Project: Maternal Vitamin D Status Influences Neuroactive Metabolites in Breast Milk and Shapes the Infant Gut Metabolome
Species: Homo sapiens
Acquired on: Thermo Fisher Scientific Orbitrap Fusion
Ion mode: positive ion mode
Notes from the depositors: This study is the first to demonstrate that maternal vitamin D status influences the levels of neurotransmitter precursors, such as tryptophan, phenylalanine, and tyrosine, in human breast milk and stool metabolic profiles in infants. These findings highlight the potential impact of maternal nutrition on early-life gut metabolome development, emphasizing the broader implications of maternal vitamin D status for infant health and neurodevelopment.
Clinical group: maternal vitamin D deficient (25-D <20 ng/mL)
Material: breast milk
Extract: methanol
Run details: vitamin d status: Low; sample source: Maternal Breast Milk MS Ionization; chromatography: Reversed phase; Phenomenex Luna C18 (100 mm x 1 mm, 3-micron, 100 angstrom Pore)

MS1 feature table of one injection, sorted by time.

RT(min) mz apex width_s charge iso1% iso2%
14.24 371.349 1.5e4 6 - - -
14.26 339.219 2.7e4 12 - - -
14.31 369.746 1.3e4 13 - - -
14.35 532.369 1.9e4 13 - - -
14.35 361.233 2.7e4 11 - - -
14.35 165.983 1.8e4 74 - - -
14.35 515.342 1.7e4 14 - - -
14.38 326.254 1.4e4 12 - - -
14.38 361.735 1.4e4 11 - - -
14.38 371.292 1.7e4 8 - - -
14.40 207.159 1.4e4 11 - - -
14.41 354.285 5.8e4 12 1 19 -
14.41 372.303 1.9e4 4 - - -
14.42 286.165 1.3e4 7 - - -
14.44 207.124 2.6e4 11 - - -
14.44 369.319 1.3e4 4 - - -
14.44 198.149 3.4e4 9 - - -
14.44 559.368 1.8e4 14 - - -
14.45 331.209 4.8e4 12 1 20 -
14.46 383.246 1.5e4 10 - - -
14.48 576.394 1.8e4 13 - - -
14.51 210.533 1.3e4 29 - - -
14.51 371.366 1.8e4 16 - - -
14.52 371.332 5.9e4 4 - - -
14.53 214.180 3.1e4 7 - - -
14.53 201.976 1.4e4 11 - - -
14.54 371.261 1.3e4 5 - - -
14.56 603.394 1.6e4 14 - - -
14.57 228.136 4.9e4 7 - - -
14.58 205.060 4.3e4 8 - - -
14.58 127.016 4.0e4 9 - - -
14.58 620.420 1.8e4 15 1 39 -
14.58 213.160 1.7e4 9 - - -
14.60 372.304 1.5e4 9 - - -
14.60 369.319 1.2e4 7 - - -
14.62 185.117 1.3e4 11 - - -
14.63 165.983 1.9e4 15 - - -
14.63 368.265 1.2e4 13 - - -
14.65 372.304 2.1e4 12 - - -
14.66 371.262 1.4e4 4 - - -
14.68 323.206 2.0e4 15 - - -
14.68 647.420 1.6e4 13 1 34 -
14.71 371.329 7.3e4 16 - - -
14.71 371.402 1.2e4 19 - - -
14.72 165.983 1.9e4 10 - - -
14.73 196.133 1.3e4 15 - - -
14.73 304.062 1.2e4 42 - - -
14.75 201.976 1.4e4 3 - - -
14.76 371.362 1.4e4 7 - - -
14.77 130.123 3.6e4 14 - - -
14.77 346.227 1.7e4 11 2 47 -
14.77 185.117 1.2e4 15 - - -
14.84 371.301 8.0e4 18 1 23 -
14.84 371.263 2.1e4 3 - - -
14.86 144.138 5.0e4 12 1 11 -
14.86 368.241 1.9e4 13 2 61 -
14.88 152.016 2.9e4 13 - - -
14.88 371.366 1.7e4 5 - - -
14.88 369.319 1.3e4 8 - - -
14.92 371.369 1.6e4 5 - - -
14.94 165.983 1.9e4 6 - - -
14.94 390.254 1.1e4 13 - - -
14.96 371.301 7.6e4 11 1 24 -
14.96 185.117 1.4e4 4 - - -
14.96 371.400 1.2e4 22 - - -
15.00 165.983 1.9e4 14 - - -
15.02 372.304 1.8e4 2 - - -
15.04 371.364 1.7e4 6 - - -
15.04 297.066 1.4e4 7 - - -
15.05 371.333 4.4e4 7 - - -
15.06 185.117 1.5e4 7 - - -
15.06 300.074 1.3e4 7 - - -
15.08 301.061 2.2e4 6 - - -
15.08 298.074 1.4e4 9 - - -
15.11 269.175 2.7e4 10 - - -
15.12 185.117 1.1e4 6 - - -
15.13 372.304 1.7e4 14 - - -
15.17 363.165 2.0e4 8 1 30 -
15.17 371.288 1.3e4 7 - - -
15.19 371.329 8.0e4 40 - - -
15.19 371.345 1.5e4 34 - - -
15.21 371.341 1.9e4 4 - - -
15.22 371.301 7.5e4 13 - - -
15.22 201.976 1.5e4 32 - - -
15.23 274.274 3.2e4 8 1 21 -
15.24 285.290 1.3e4 7 - - -
15.24 230.248 1.5e4 8 - - -
15.27 371.227 2.1e4 12 - - -
15.30 185.117 1.2e4 12 - - -
15.33 371.403 1.3e4 5 - - -
15.34 301.285 4.3e4 8 - - -
15.34 369.319 1.2e4 8 - - -
15.35 125.096 6.2e4 18 - - -
15.36 371.301 7.7e4 14 1 24 -
15.41 192.077 1.3e4 11 - - -
15.42 201.976 1.2e4 4 - - -
15.45 371.345 1.2e4 10 - - -
15.46 123.080 1.1e4 32 - - -
15.47 309.206 2.2e4 11 - - -
15.48 541.982 2.2e4 101 - - -
